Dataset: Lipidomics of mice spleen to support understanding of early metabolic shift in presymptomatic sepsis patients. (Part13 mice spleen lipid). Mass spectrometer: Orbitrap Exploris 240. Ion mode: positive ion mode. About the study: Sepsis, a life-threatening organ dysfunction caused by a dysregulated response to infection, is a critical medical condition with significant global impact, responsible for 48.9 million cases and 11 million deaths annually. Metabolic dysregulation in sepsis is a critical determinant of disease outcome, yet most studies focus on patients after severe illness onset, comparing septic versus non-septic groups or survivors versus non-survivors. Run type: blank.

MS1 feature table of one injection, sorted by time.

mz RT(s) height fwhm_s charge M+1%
734.528 1078 5.3e4 16 - -
607.960 1078 5.0e4 12 - -
298.347 1078 4.9e4 43 - -
922.679 1078 4.8e4 10 - -
789.078 1079 4.7e4 11 - -
267.003 1079 4.6e4 18 - -
492.884 1080 5.7e4 22 - -
837.620 1080 5.6e4 7 - -
740.883 1080 5.5e4 10 - -
643.819 1080 5.0e4 7 - -
991.735 1080 5.7e4 14 - -
571.429 1080 5.3e4 5 - -
1159.356 1080 4.7e4 8 - -
430.389 1080 4.6e4 26 - -
758.222 1081 7.7e4 42 - -
891.649 1081 5.8e4 5 - -
549.918 1081 5.6e4 12 - -
800.586 1081 5.5e4 5 - -
559.425 1081 5.0e4 9 - -
794.579 1081 4.9e4 9 - -
786.578 1082 1.1e5 3 - -
543.842 1082 8.0e4 38 - -
914.678 1082 7.3e4 13 - -
830.609 1082 7.1e4 6 - -
1048.803 1082 7.0e4 174 - -
682.515 1082 6.7e4 12 - -
710.521 1082 6.2e4 7 - -
658.477 1082 5.1e4 10 - -
521.829 1083 6.2e4 38 - -
890.651 1083 5.9e4 10 - -
875.319 1083 5.1e4 24 - -
1068.647 1083 4.7e4 9 - -
1072.294 1084 7.5e4 30 - -
604.456 1084 8.2e4 41 - -
963.702 1084 6.0e4 4 - -
848.629 1084 6.0e4 16 - -
748.049 1084 5.5e4 5 - -
603.453 1084 5.3e4 10 - -
820.603 1084 5.1e4 7 - -
844.616 1084 5.0e4 9 - -
760.229 1085 6.7e4 34 - -
636.981 1085 6.5e4 94 - -
780.571 1085 6.0e4 7 - -
718.530 1085 5.9e4 3 - -
1101.314 1085 5.7e4 16 - -
792.574 1085 5.5e4 7 - -
656.494 1085 5.1e4 21 - -
996.604 1086 9.1e4 195 - -
808.593 1086 7.5e4 5 - -
768.562 1086 6.9e4 8 - -
788.681 1086 6.5e4 56 - -
992.958 1086 5.8e4 3 1 82
520.395 1086 5.2e4 9 - -
687.507 1087 8.5e4 30 - -
672.527 1087 5.5e4 36 - -
793.578 1087 4.9e4 4 - -
491.811 1087 4.9e4 14 - -
772.568 1088 9.2e4 9 - -
757.557 1088 8.4e4 10 - -
726.532 1088 7.7e4 8 - -
806.593 1088 7.7e4 8 - -
898.668 1088 7.4e4 39 - -
798.925 1088 6.4e4 7 - -
825.603 1088 5.5e4 6 - -
571.429 1088 5.3e4 5 - -
784.575 1088 8.9e4 15 - -
595.372 1088 6.9e4 20 - -
628.464 1088 6.5e4 10 - -
777.575 1089 1.0e5 7 - -
705.520 1089 6.8e4 10 - -
1071.792 1089 5.6e4 10 - -
952.703 1089 5.5e4 7 - -
749.549 1090 7.9e4 62 - -
934.028 1090 5.4e4 11 - -
1008.730 1090 4.9e4 5 - -
711.398 1090 8.5e4 172 - -
584.358 1090 5.8e4 51 - -
766.566 1090 5.6e4 7 - -
815.596 1091 5.5e4 8 - -
745.456 1091 5.5e4 18 - -
232.092 1091 5.1e4 9 - -
516.374 1091 4.9e4 18 - -
953.040 1092 5.9e4 4 - -
983.715 1092 5.9e4 10 - -
801.714 1092 5.6e4 6 - -
425.364 1092 5.5e4 24 - -
765.060 1092 5.5e4 10 - -
541.450 1092 5.2e4 32 - -
965.714 1092 6.8e4 22 - -
1042.771 1092 6.7e4 25 - -
488.872 1092 5.8e4 28 - -
895.334 1092 5.4e4 5 - -
956.708 1092 4.6e4 11 - -
535.335 1093 6.5e4 84 - -
257.197 1093 6.1e4 86 - -
894.663 1093 5.6e4 9 - -
520.436 1093 5.0e4 14 - -
446.296 1093 4.8e4 5 - -
623.804 1094 7.9e4 12 3 84
732.446 1094 7.5e4 81 - -
731.037 1094 7.4e4 6 - -
783.578 1094 6.5e4 4 - -
256.300 1094 5.8e4 7 - -
757.889 1094 5.8e4 4 - -
734.529 1094 5.6e4 10 - -
891.648 1094 5.3e4 7 - -
1014.753 1094 5.3e4 7 - -
695.521 1094 4.8e4 12 - -
469.296 1094 4.8e4 9 - -
743.678 1094 4.8e4 7 - -
267.132 1094 4.6e4 14 - -
723.535 1094 2.0e5 294 - -
811.604 1094 1.0e5 43 - -
735.538 1094 6.0e4 7 - -
684.203 1094 5.6e4 99 - -
643.819 1094 5.2e4 6 - -
865.633 1095 6.5e4 6 - -
604.790 1095 5.7e4 17 - -
691.507 1095 5.6e4 10 - -
792.574 1095 5.1e4 3 - -
732.617 1095 4.7e4 11 - -
775.566 1095 7.7e4 22 - -
1020.989 1095 7.0e4 4 - -
981.597 1095 6.2e4 84 - -
848.630 1095 6.0e4 8 - -
1188.379 1095 4.7e4 9 - -
832.607 1096 7.2e4 24 - -
687.507 1096 6.9e4 11 - -
740.885 1096 5.4e4 6 - -
830.610 1097 8.9e4 5 - -
767.562 1097 8.7e4 18 - -
835.618 1097 7.1e4 12 - -
615.454 1097 7.1e4 47 - -
797.584 1097 6.1e4 9 - -
1091.744 1097 5.7e4 30 - -
728.535 1097 5.3e4 7 - -
652.412 1097 5.0e4 12 - -
673.493 1097 6.6e4 10 - -
1041.635 1097 6.5e4 13 - -
833.606 1097 6.3e4 10 - -
436.261 1097 5.5e4 39 - -
703.507 1097 5.0e4 10 - -
603.454 1097 4.9e4 5 - -
818.274 1098 8.7e4 14 - -
710.520 1098 6.1e4 6 - -
554.427 1098 5.7e4 9 - -
570.423 1098 5.0e4 7 - -
653.407 1098 5.0e4 3 - -
762.561 1099 9.3e4 14 - -
861.630 1099 7.9e4 7 - -
491.309 1099 7.0e4 48 - -
500.379 1099 6.0e4 9 - -
821.602 1099 5.8e4 5 - -
723.582 1099 5.7e4 42 - -
849.632 1099 5.6e4 5 - -
1049.803 1099 5.0e4 5 - -
803.589 1099 1.2e5 13 - -
875.319 1099 5.5e4 9 - -
748.215 1099 5.4e4 12 - -
818.593 1100 9.9e4 12 - -
972.721 1100 6.6e4 5 - -
753.560 1101 8.6e4 42 - -
498.901 1101 5.4e4 13 - -
1071.792 1101 5.3e4 7 - -
833.508 1101 5.0e4 14 - -
559.425 1101 4.8e4 11 - -
487.393 1101 1.6e5 141 - -
624.138 1101 8.6e4 55 - -
875.986 1101 7.5e4 55 - -
782.582 1101 7.0e4 28 - -
705.520 1101 5.0e4 9 - -
609.381 1103 8.5e4 176 - -
776.573 1103 7.4e4 15 - -
836.618 1103 7.1e4 21 - -
695.522 1103 6.5e4 7 - -
611.628 1103 5.3e4 7 - -
743.046 1103 5.3e4 9 2 106
406.389 1103 4.7e4 20 - -
914.013 1103 6.2e4 5 - -
658.477 1103 6.1e4 14 - -
834.616 1104 8.4e4 14 - -
796.743 1104 6.0e4 4 - -
387.215 1104 5.6e4 14 - -
659.514 1104 5.0e4 9 - -
772.567 1105 9.3e4 15 - -
300.202 1105 5.4e4 99 - -
220.003 1105 4.9e4 24 - -
1076.763 1105 7.2e4 74 - -
956.708 1105 6.0e4 5 - -
748.311 1105 5.2e4 7 - -
741.546 1105 4.9e4 9 - -
469.296 1105 4.9e4 8 - -
496.384 1105 4.8e4 12 - -
721.207 1106 1.0e5 5 - -
229.109 1106 6.4e4 19 - -
755.551 1106 5.3e4 10 - -
835.619 1107 7.3e4 26 - -
663.165 1107 6.9e4 8 - -
864.635 1107 6.3e4 23 - -
1090.740 1107 9.3e4 64 - -
